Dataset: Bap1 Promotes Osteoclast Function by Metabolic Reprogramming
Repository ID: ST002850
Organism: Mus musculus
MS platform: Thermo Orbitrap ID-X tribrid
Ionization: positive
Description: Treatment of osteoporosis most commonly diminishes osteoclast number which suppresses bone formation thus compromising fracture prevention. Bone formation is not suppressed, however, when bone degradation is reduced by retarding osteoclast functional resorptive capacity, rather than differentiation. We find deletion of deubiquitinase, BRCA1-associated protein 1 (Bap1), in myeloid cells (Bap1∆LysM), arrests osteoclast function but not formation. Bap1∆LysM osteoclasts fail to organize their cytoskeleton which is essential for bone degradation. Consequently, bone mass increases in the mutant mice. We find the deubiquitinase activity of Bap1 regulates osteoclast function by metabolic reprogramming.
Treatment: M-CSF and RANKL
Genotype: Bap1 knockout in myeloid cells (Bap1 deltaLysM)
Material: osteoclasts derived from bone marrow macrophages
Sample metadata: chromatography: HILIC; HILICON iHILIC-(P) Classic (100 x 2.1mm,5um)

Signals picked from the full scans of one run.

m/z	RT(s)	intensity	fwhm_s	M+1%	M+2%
87.092	10	8.0e4	6	-	-
137.082	10	7.5e4	6	-	-
102.091	10	7.0e4	6	-	-
109.076	10	5.5e4	6	-	-
140.082	10	4.0e4	6	-	-
86.060	10	3.1e4	42	-	-
145.134	10	3.0e4	50	-	-
86.096	10	3.0e4	48	-	-
113.107	10	2.1e4	10	-	-
161.082	10	2.0e4	6	-	-
136.076	10	1.8e4	10	-	-
84.081	10	1.8e4	6	-	-
159.113	10	1.7e4	40	-	-
84.056	10	1.7e4	6	-	-
202.109	10	1.6e4	15	-	-
163.098	10	1.5e4	10	-	-
135.080	10	1.5e4	10	-	-
98.060	10	1.1e4	38	-	-
99.092	10	8.2e3	36	-	-
155.082	10	7.1e3	38	-	-
127.050	10	6.7e3	38	-	-
145.097	10	6.4e3	34	-	-
332.331	12	1.5e5	6	30	-
304.300	12	1.5e5	6	21	-
85.076	12	8.7e4	12	-	-
99.055	12	7.4e4	27	-	-
121.966	12	5.9e4	13	-	-
83.060	12	5.6e4	21	-	-
100.076	12	5.0e4	40	-	-
131.118	12	4.7e4	42	-	-
110.071	12	3.9e4	40	-	-
95.060	12	3.9e4	40	-	-
173.478	12	3.7e4	13	-	-
122.071	12	3.3e4	50	-	-
115.087	12	3.2e4	42	-	-
125.082	12	3.1e4	10	-	-
360.362	12	3.0e4	6	-	-
128.107	12	2.9e4	10	-	-
118.086	12	2.7e4	43	-	-
112.087	12	2.6e4	13	-	-
88.076	12	2.6e4	15	-	-
72.081	12	2.3e4	23	-	-
123.964	12	2.2e4	13	-	-
152.082	12	2.2e4	48	-	-
239.139	12	2.1e4	38	-	-
123.092	12	2.1e4	38	-	-
73.076	12	1.9e4	13	-	-
383.218	12	1.9e4	15	-	-
428.276	12	1.8e4	8	-	-
128.071	12	1.8e4	17	-	-
114.091	12	1.8e4	45	-	-
129.102	12	1.7e4	40	-	-
103.956	12	1.7e4	6	-	-
157.134	12	1.6e4	12	-	-
149.082	12	1.6e4	21	-	-
169.086	12	1.5e4	32	-	-
127.087	12	1.5e4	31	-	-
96.044	12	1.4e4	38	-	-
276.196	12	1.4e4	40	-	-
203.086	12	1.4e4	40	-	-
89.071	12	1.4e4	6	-	-
148.087	12	1.3e4	38	-	-
136.087	12	1.3e4	15	-	-
178.123	12	1.3e4	40	-	-
154.098	12	1.3e4	10	-	-
128.082	12	1.3e4	38	-	-
120.081	12	1.2e4	40	-	-
152.107	12	1.2e4	38	-	-
165.102	12	1.1e4	8	-	-
130.086	12	1.1e4	27	-	-
137.071	12	1.0e4	38	-	-
153.066	12	1.0e4	19	-	-
153.077	12	9.9e3	10	-	-
141.066	12	9.2e3	38	-	-
228.159	12	9.1e3	36	-	-
138.055	12	8.9e3	29	-	-
184.133	12	8.6e3	34	-	-
164.107	12	8.6e3	17	-	-
156.102	12	8.2e3	34	-	-
129.066	12	8.0e3	40	-	-
154.086	12	7.7e3	40	-	-
182.118	12	7.3e3	12	-	-
140.071	12	6.8e3	17	-	-
183.113	12	6.7e3	13	-	-
167.118	12	6.7e3	21	-	-
167.093	12	6.6e3	29	-	-
186.149	12	6.5e3	19	-	-
89.060	12	6.3e3	13	-	-
172.097	12	5.7e3	34	-	-
138.103	12	5.5e3	19	-	-
171.113	14	1.4e5	8	-	-
123.080	14	1.3e5	17	-	-
233.915	14	1.1e5	17	-	-
235.913	14	9.8e4	13	-	-
137.096	14	2.8e4	40	-	-
226.180	14	2.8e4	40	-	-
152.071	14	2.6e4	38	-	-
171.149	14	2.4e4	21	-	-
151.087	14	2.2e4	38	-	-
196.133	14	1.8e4	38	-	-
